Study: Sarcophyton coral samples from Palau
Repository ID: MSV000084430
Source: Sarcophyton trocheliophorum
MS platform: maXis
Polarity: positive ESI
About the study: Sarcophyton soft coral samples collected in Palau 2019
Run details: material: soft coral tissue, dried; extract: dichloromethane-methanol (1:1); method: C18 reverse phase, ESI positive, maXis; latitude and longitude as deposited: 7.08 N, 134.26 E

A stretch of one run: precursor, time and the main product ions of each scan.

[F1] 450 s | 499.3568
499.3571 100
367.3084 4
497.3441 1
105.0379 1
485.3317 1
368.3079 1
342.2279 1
181.9640 1
104.9421 1
307.1989 1
325.2107 1
341.1677 1
342.7386 1
430.3253 1

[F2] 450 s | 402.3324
338.3312 100
339.3326 20
108.0162 10
115.9334 3
121.0374 3
145.0796 3
85.0694 2
307.1767 2
86.0608 2
149.0679 2
281.2893 2
239.1691 2
343.1845 2

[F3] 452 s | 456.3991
456.3992 100
84.9930 96
397.3260 19
144.0750 17
123.0874 9
107.0541 6
85.9966 6
157.0746 5
398.3282 4
295.2890 4
256.0746 4
179.1222 4
121.0627 4

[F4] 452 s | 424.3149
424.3145 100
360.3128 12
367.1779 10
368.1796 4
409.2871 4
150.0618 4
361.3147 3
136.0472 3
154.9856 3
203.0875 3
239.1593 3
173.1112 3
155.0615 3
422.4264 3
131.0569 3
104.0749 3
211.1275 3
90.9426 3

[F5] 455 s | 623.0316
623.0314 100
540.0042 73
477.9851 28
558.0139 24
475.9887 18
393.9614 15
455.9818 13
415.9641 11
413.9700 10
331.9407 8
541.0049 7
351.9501 6
373.9543 4
457.9800 4
478.9853 4

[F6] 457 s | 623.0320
623.0323 100
540.0029 83
477.9853 32
558.0150 26
455.9833 19
475.9897 16
393.9622 14
413.9690 11
415.9660 11
541.0091 9
331.9417 9
351.9504 7
289.9299 6
457.9786 5
291.9228 4
287.9345 4

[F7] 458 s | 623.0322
623.0322 100
540.0030 80
477.9846 31
558.0156 25
475.9906 19
455.9824 18
393.9641 15
413.9692 12
331.9433 10
415.9639 10
541.0068 9
351.9483 7
457.9750 6
289.9306 5
333.9390 5
269.9233 4
353.9443 4

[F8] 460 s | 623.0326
623.0315 100
540.0032 79
558.0136 28
477.9839 27
393.9626 20
455.9827 18
475.9887 18
413.9685 10
415.9653 10
541.0047 10
331.9406 8
351.9485 7
457.9756 5
289.9276 4
353.9454 4

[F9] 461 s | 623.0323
623.0323 100
540.0030 84
477.9835 29
558.0135 28
475.9877 20
393.9637 18
455.9812 14
413.9691 11
415.9645 11
541.0048 11
331.9424 9
351.9500 7
289.9295 7
457.9781 5
353.9455 4
290.9129 4

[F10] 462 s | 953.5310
953.5304 100
651.2972 7
705.3505 4
652.3101 3
184.0511 2
791.4820 2
639.4064 2
951.5748 2
355.1801 1
325.2008 1
481.2569 1
950.6189 1
706.3683 1
792.4750 1
305.2019 1
133.0717 1
338.1727 1
518.4882 1

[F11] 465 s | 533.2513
515.2430 100
533.2525 97
516.2441 33
500.2184 10
505.2524 10
517.2470 7
445.2382 5
481.2508 5
531.3813 5
487.2384 4
489.2513 3
489.2195 3
463.2687 3
486.2055 3
446.2350 3
501.2265 3
473.2269 3
338.1729 3

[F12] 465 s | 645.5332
520.5058 100
502.4948 97
264.2523 81
522.5204 60
521.5085 41
280.2498 39
518.4904 33
503.4987 31
500.4792 25
643.4311 19
262.2371 19
265.2557 15
523.5291 14
501.4807 13
504.5031 11
519.4933 10
337.1691 9
281.2515 8

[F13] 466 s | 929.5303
929.5315 100
653.3193 8
679.3312 6
566.5502 4
184.0514 3
926.7119 3
567.5551 2
337.1638 2
654.3174 2
451.2533 2
927.7325 1
767.4744 1
338.1729 1
368.0411 1
681.3251 1
927.5718 1
680.3413 1
452.2691 1

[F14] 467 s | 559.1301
559.1289 100
225.0432 2
556.3558 2
357.0604 1
284.9974 1
358.0542 1
223.0422 1
286.9910 1
287.9900 1
280.1718 1
355.0623 1
227.0272 1
300.0552 1
467.3789 1
299.0458 1
285.9997 1
301.0446 1
133.0691 1

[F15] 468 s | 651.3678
337.1663 100
523.5281 42
338.1685 32
522.5243 12
524.5287 9
367.1777 8
339.1754 8
451.2438 8
97.0693 7
355.1793 6
135.0887 6
356.1830 6
648.5148 5
649.4182 5
651.3675 5
280.2429 5
84.9900 5
505.5032 5

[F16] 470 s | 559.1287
559.1304 100
556.3582 9
199.1271 5
557.3444 4
159.0928 4
521.2006 4
189.1399 4
492.3876 4
243.1928 4
225.0451 3
145.0353 3
556.2179 3

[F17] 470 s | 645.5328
520.5052 100
502.4945 99
264.2531 76
522.5201 65
280.2490 49
518.4899 42
503.4968 39
521.5096 35
500.4773 26
262.2371 25
643.4339 22
523.5236 21
501.4827 14
519.4918 13
265.2543 13
504.5077 11
95.0517 9
281.2525 8

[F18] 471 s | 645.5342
520.5063 100
502.4944 97
264.2531 77
522.5207 74
503.4987 42
280.2486 33
521.5087 32
500.4800 27
518.4915 26
262.2378 24
643.4291 21
523.5229 20
265.2570 18
519.4930 13
501.4804 12
504.5037 9
327.2200 8
256.2467 7

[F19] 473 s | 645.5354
502.4941 100
520.5051 88
522.5200 74
264.2519 71
280.2487 44
518.4911 38
503.4983 34
521.5078 34
500.4799 33
262.2360 23
265.2556 22
643.4345 21
523.5220 15
504.5123 10
519.4934 9
501.4867 8
281.2554 7
642.4263 7

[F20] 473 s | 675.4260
341.1977 100
343.2130 22
342.2018 15
339.1836 14
355.1794 14
673.4117 13
357.1938 13
675.4353 11
548.5381 11
317.1581 10
355.2101 9
547.5255 8
672.3920 7
359.2095 7
264.2508 6
549.5391 6
529.5181 6
327.2183 6

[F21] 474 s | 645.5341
520.5062 100
502.4942 97
522.5211 75
264.2525 66
503.4977 47
280.2484 35
521.5077 35
518.4899 32
500.4786 30
643.4315 26
523.5248 20
262.2376 14
501.4767 14
265.2572 11
519.4912 11
642.4285 9
627.5179 8
504.5069 8

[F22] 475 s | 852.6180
667.6023 100
668.6063 73
184.0519 21
669.6080 16
665.5862 13
428.3095 11
849.5983 11
85.0655 10
425.2959 7
426.3023 5
99.0840 5
850.6024 5
113.1006 4
670.6105 4
327.3140 4
666.5862 4
429.3176 3
850.6865 3

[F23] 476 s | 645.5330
502.4940 100
520.5045 97
264.2526 78
522.5207 74
280.2486 42
503.4969 41
521.5098 40
518.4899 39
500.4809 36
523.5260 24
262.2364 22
643.4327 18
501.4801 15
265.2565 15
519.4926 12
504.5016 12
642.4396 10
281.2507 10

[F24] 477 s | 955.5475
955.5470 100
679.3317 14
680.3370 4
793.4902 2
518.4872 1
681.3370 1
347.0840 1
639.3953 1
390.0219 1
520.5096 1
953.5643 1
184.0524 1
452.2505 1
517.2745 1
133.0742 1
794.4943 1
342.2036 1
541.3635 1

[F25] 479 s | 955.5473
955.5452 100
679.3307 8
680.3349 4
793.4919 2
390.0280 2
653.3128 2
654.3207 1
517.2769 1
705.3615 1
794.4922 1
405.1289 1
952.5895 1
639.3989 1
357.2075 1
953.5665 1
341.2878 1
355.1843 1
541.3641 1

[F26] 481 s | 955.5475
955.5464 100
653.3134 8
705.3496 3
654.3206 2
793.4905 2
390.0304 1
184.0501 1
679.3317 1
706.3519 1
307.2132 1
794.4942 1
655.3240 1
680.3356 1

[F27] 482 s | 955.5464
955.5461 100
653.3170 9
705.3451 4
654.3168 3
541.3679 2
793.4841 2
331.2215 1
953.5895 1
542.3639 1
655.3270 1
918.5579 1
437.1809 1
706.3424 1
952.6442 1
390.0248 1
643.4343 1
373.1957 1
518.4916 1

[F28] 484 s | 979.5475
979.5477 100
677.3181 7
705.3457 5
678.3167 4
184.0502 2
817.4787 2
977.6040 2
706.3466 2
520.5026 1
818.4933 1
975.6439 1
521.4987 1
707.3619 1
135.0861 1
977.7518 1
94.0467 1
167.0788 1
133.0714 1

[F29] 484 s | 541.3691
541.3690 100
256.2498 11
403.2484 11
284.2831 5
191.1287 5
283.2430 5
539.3619 5
539.4257 4
285.2887 4
200.9318 4
224.0494 4
105.0369 4
119.0595 4
311.2813 4
325.1963 3
369.1383 3

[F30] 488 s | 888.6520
888.6530 100
104.0739 41
510.3860 35
482.3547 32
520.5048 25
184.0515 24
701.6143 21
502.4930 13
886.6216 13
702.6210 12
511.3972 10
871.6481 8
519.4991 8
870.6085 8
518.4926 7
521.5161 6
500.4743 6
186.0566 5

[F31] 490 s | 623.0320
623.0312 100
540.0035 84
477.9854 34
558.0159 29
393.9626 21
455.9819 18
475.9888 18
413.9702 13
415.9662 12
331.9419 12
541.0050 9
351.9509 6
457.9778 5
289.9297 5
353.9450 4
395.9603 4
478.9818 4
291.9249 4

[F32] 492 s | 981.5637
981.5620 100
679.3332 7
680.3334 3
705.3457 2
706.3446 1
819.5065 1
333.2328 1
820.5107 1
347.0859 1
405.1276 1
517.2723 1

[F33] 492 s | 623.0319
623.0317 100
540.0039 82
477.9841 30
558.0145 27
393.9615 18
475.9885 17
455.9804 13
413.9694 10
331.9421 10
415.9651 9
541.0061 8
351.9486 6
457.9775 4
289.9264 4
395.9583 4
329.9485 4
478.9839 4

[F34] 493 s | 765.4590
184.0504 100
765.4596 47
489.2383 8
763.5016 8
517.2731 6
124.9719 4
185.0561 4
146.9542 3
490.2477 2
135.0892 2

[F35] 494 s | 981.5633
981.5631 100
679.3318 8
705.3499 4
680.3365 3
706.3539 2
819.5066 1
184.0506 1
347.0871 1
517.2867 1
681.3394 1
820.5009 1
543.2977 1

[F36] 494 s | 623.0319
623.0316 100
540.0034 86
477.9854 31
558.0153 27
393.9614 17
455.9821 16
475.9886 16
415.9651 10
413.9713 10
331.9412 8
541.0056 8
351.9485 7
457.9755 7
289.9284 6
478.9843 4

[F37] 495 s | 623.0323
623.0316 100
540.0038 87
477.9847 29
558.0145 25
393.9609 20
475.9892 19
455.9825 16
413.9687 13
415.9653 11
331.9439 9
541.0082 9
289.9263 6
351.9525 5
457.9748 5
395.9605 4
311.9336 4

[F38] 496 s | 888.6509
888.6505 100
104.0743 69
701.6080 35
184.0512 31
482.3555 31
520.5062 24
510.3866 22
702.6092 19
368.0441 15
886.6242 14
502.4951 13
511.3967 12
870.6338 12
518.4969 12
521.5093 11
207.9771 10
483.3633 9
350.0336 8

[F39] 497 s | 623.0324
623.0316 100
540.0040 88
477.9853 31
558.0126 27
475.9893 19
393.9629 18
455.9827 17
413.9702 15
415.9658 12
331.9430 12
541.0059 8
351.9513 8
457.9796 6
289.9289 6
559.0155 5
269.9214 4
353.9448 4
478.9802 4

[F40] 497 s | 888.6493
888.6490 100
104.0745 47
184.0495 34
510.3858 34
482.3581 31
701.6100 23
520.5039 21
870.6313 12
886.6209 11
502.4991 11
702.6120 11
518.4954 9
511.3905 9
521.5077 8
350.0273 7
492.3776 7
871.6417 6
105.0785 6

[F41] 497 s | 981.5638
981.5623 100
653.3206 4
731.3656 3
679.3189 2
639.4144 2
347.0875 2
341.2004 1
583.2555 1
184.0494 1
154.0708 1
620.3638 1
520.5011 1
286.9724 1
978.5891 1
523.2572 1
977.6721 1
657.4285 1
979.6262 1

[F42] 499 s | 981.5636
981.5624 100
653.3145 7
731.3611 7
977.6302 3
654.3241 3
629.4330 3
518.4916 3
732.3591 3
361.2638 2
979.5519 2
819.3596 2
978.6114 2
680.3394 2
286.9768 2
343.1805 2
442.1884 2
121.0711 2
918.5782 2

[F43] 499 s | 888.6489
888.6475 100
104.0747 47
184.0510 46
701.6094 33
482.3564 32
510.3848 24
702.6154 15
886.6234 11
521.5078 11
520.5057 10
483.3586 9
368.0419 9
207.9760 8
870.6474 7
350.0287 7
502.4947 6
511.3931 6
703.6147 6

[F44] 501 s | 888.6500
888.6510 100
104.0740 43
184.0506 37
701.6121 29
482.3592 22
520.5070 20
510.3871 19
886.6090 12
518.4937 12
502.4945 9
683.6052 9
702.6151 9
870.6335 8
871.6522 7
483.3611 6
521.5082 6
719.6279 6
511.3907 5

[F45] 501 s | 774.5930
184.0508 100
774.5904 45
104.0743 7
185.0527 6
772.6243 5
124.9700 3
132.0749 3
679.4089 2

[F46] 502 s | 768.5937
184.0505 100
765.4594 29
766.4632 14
768.5931 8
491.2535 5
515.2614 4
185.0541 4

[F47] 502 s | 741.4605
184.0501 100
741.4597 45
491.2594 10
492.2652 8
708.4578 6
708.9727 6
313.2587 5
555.4975 4
739.5663 4
314.2668 4
738.5432 4
559.4309 3
739.5112 3
131.0560 3
427.1983 3
681.4871 3
307.2146 2
614.5569 2

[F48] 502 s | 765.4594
184.0504 100
763.5007 43
765.4585 33
497.3022 7
185.0541 6
515.2595 6
491.2566 4
709.5027 3
507.2527 3
762.4879 3
730.4763 3
146.9540 2
124.9699 2
498.3100 2

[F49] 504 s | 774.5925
184.0504 100
774.5906 40
185.0536 9
104.0743 6
772.6293 5
132.0729 3
309.2284 2
163.9836 2

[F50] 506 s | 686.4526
686.4522 100
367.3099 84
683.6049 45
339.1820 44
341.1962 35
368.3145 24
342.2012 16
371.2122 9
684.6037 9
355.1753 9
683.4262 8
683.4559 8
369.1964 7
340.1883 7
184.0505 6
357.1996 6
627.4399 6
218.1040 5

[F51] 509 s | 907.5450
907.5455 100
659.3606 6
651.2990 2
660.3739 2
313.2615 1
207.9808 1
390.0251 1
851.5560 1
745.5021 1
538.5118 1
497.3059 1
132.0731 1
904.6700 1
652.3032 1
314.2609 1
904.6214 1
904.7670 1

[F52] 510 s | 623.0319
623.0317 100
540.0043 95
477.9848 37
558.0137 33
620.4109 32
620.9125 28
475.9877 22
393.9630 20
455.9813 19
413.9713 15
541.0067 14
415.9656 13
331.9425 13
621.4140 11
351.9490 10
289.9294 8
457.9782 6
291.9251 5

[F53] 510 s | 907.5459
907.5456 100
659.3608 7
651.3005 4
390.0200 3
660.3638 3
184.0489 2
313.2608 2
207.9772 2
104.0749 2
767.4685 2
652.3014 2
851.5669 1
538.5222 1
473.2919 1
539.5212 1
518.4897 1
429.2761 1
905.6801 1

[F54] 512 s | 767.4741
767.4742 100
184.0502 54
491.2571 16
517.2768 10
492.2603 4
518.2759 3
185.0538 3
765.5170 2
709.5141 2
333.2299 2
307.2156 2
493.2648 2
161.1059 2
321.2996 1

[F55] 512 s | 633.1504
633.1497 100
631.4496 6
357.0583 5
630.4501 4
487.4622 3
355.0603 3
598.3968 3
629.4477 2
286.9926 2
486.4627 2
225.0437 2
358.0570 2
301.0491 2
145.0743 2
262.2372 2
223.0458 2
225.0283 2
356.0634 2

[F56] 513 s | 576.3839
576.3824 100
123.0499 1
241.1452 1
157.0752 1
339.1828 1
573.3890 1
159.0924 1
173.1067 1
184.8648 1
283.1543 1
574.4100 1
574.4797 1
564.8423 1
574.5237 1
93.0361 1
199.1269 1
301.2070 1
232.1134 1

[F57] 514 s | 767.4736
184.0504 100
767.4750 22
185.0536 6
491.2553 5
709.5084 4
517.2751 4
321.3041 3
146.9554 2
86.0598 2
765.5082 2

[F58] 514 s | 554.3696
554.3695 100
552.6031 3
133.0575 1
552.3888 1
551.3224 1
551.6310 1
503.3436 1
269.2090 1
144.0484 1
551.3743 1
175.1246 1
151.0855 1
299.1508 1
145.0757 1
95.0526 1
355.0652 1

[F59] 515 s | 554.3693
554.3693 100
552.6062 5
551.6301 2
552.3979 2
551.3916 1
551.3252 1
552.3194 1
159.0920 1
147.0890 1
133.0684 1
135.0877 1
213.1474 1
217.1031 1
302.2110 1
269.2141 1
531.3690 1
199.1277 1
167.0622 1

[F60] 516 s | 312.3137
312.3135 100
184.9907 12
310.2941 9
268.2826 7
93.0375 6
184.8649 5
171.0935 5
142.0492 4
173.1090 4
84.0514 4
145.0730 4

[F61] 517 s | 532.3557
532.3560 100
513.3600 2
285.2269 2
529.3470 2
262.2398 1
255.1516 1
514.3640 1
161.0716 1
273.1288 1
530.3819 1
213.1413 1
226.9314 1
494.4756 1
275.1121 1
282.1958 1
230.2366 1
359.2838 1

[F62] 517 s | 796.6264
184.0505 100
185.0542 7
796.6249 6
104.0727 3

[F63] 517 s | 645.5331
522.5217 100
520.5070 92
502.4940 83
264.2526 79
642.5477 78
643.4307 73
518.4884 60
643.5432 55
500.4787 52
280.2493 38
521.5099 36
262.2379 34
503.5005 33
501.4846 23
265.2556 21
519.4922 19
642.4265 18
523.5231 17

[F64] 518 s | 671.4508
671.4507 100
355.1767 29
611.4265 17
546.5211 16
528.5127 12
548.5354 8
415.2011 8
529.5131 7
530.5253 7
612.4266 6
356.1828 6
262.2363 6
264.2545 5
547.5213 5
373.1879 4
308.2784 4
289.1594 4
357.1945 3

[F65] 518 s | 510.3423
510.3425 100
508.5779 18
283.2434 2
256.2473 2
443.3433 2
507.3397 1
188.0883 1
104.0759 1
133.0386 1
315.1210 1
507.8410 1
466.3537 1
508.3925 1

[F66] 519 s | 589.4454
587.5499 100
315.1831 79
213.1073 46
231.1200 39
297.1731 37
171.0913 36
169.0749 29
195.0932 24
333.1923 22
185.1096 21
191.0838 21
157.0752 20
147.0524 20
197.0745 20
145.0738 19
587.4207 18
587.2234 17
119.0552 17

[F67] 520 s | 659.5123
534.4857 100
516.4741 88
262.2374 73
535.4897 40
517.4768 36
296.2444 23
263.2411 12
518.4814 10
498.4656 10
245.2106 8
292.2498 8
341.1972 8
126.0019 8
486.4581 8
536.4945 8
657.4177 7
350.2941 7
343.1769 5

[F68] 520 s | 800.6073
184.0504 100
800.6101 74
104.0743 16
185.0524 9
797.6306 8
132.0724 7
798.6372 3
86.0604 3

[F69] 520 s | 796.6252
184.0506 100
793.4896 42
794.4951 25
517.2744 8
796.6258 7
185.0535 5
104.0751 4
518.2755 4
124.9706 2

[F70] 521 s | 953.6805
953.6822 100
184.0519 8
951.6296 6
950.6367 6
355.1850 5
615.4553 5
951.7806 5
390.0252 4
515.2639 4
918.5636 4
949.6519 4
518.4893 4
467.2575 4
185.0567 4
147.0495 4
184.8610 4
284.7957 4
759.5247 3

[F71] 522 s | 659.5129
534.4858 100
516.4751 89
262.2376 70
535.4887 40
517.4789 31
296.2455 19
657.4354 17
263.2414 16
486.4622 9
498.4669 8
518.4799 6
341.2003 6
245.2086 5
536.4990 5
278.2315 5
350.2940 4
274.2379 4
356.1838 4

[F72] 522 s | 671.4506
671.4500 100
611.4275 20
546.5223 20
528.5128 19
355.1794 19
548.5339 17
262.2377 13
530.5243 11
612.4306 8
356.1790 8
529.5101 8
264.2510 8
308.2820 7
289.1637 6
547.5264 6
373.1935 5
531.5306 5
357.1930 4

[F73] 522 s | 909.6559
909.6571 100
554.4919 16
572.4989 15
257.2089 15
280.2467 14
851.5583 10
376.3089 10
184.0517 8
390.0274 7
394.3286 7
852.5615 7
104.0746 6
207.9771 6
896.6203 6
536.4841 6
274.2418 6
734.5628 5
132.0745 5

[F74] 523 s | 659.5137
534.4852 100
516.4741 94
262.2365 77
657.4343 54
535.4892 41
517.4785 35
296.2455 18
263.2417 18
486.4612 10
245.2096 10
369.1950 9
292.2506 7
518.4794 6
536.4964 6
350.2984 6
341.1975 6
274.2368 5
597.4188 5
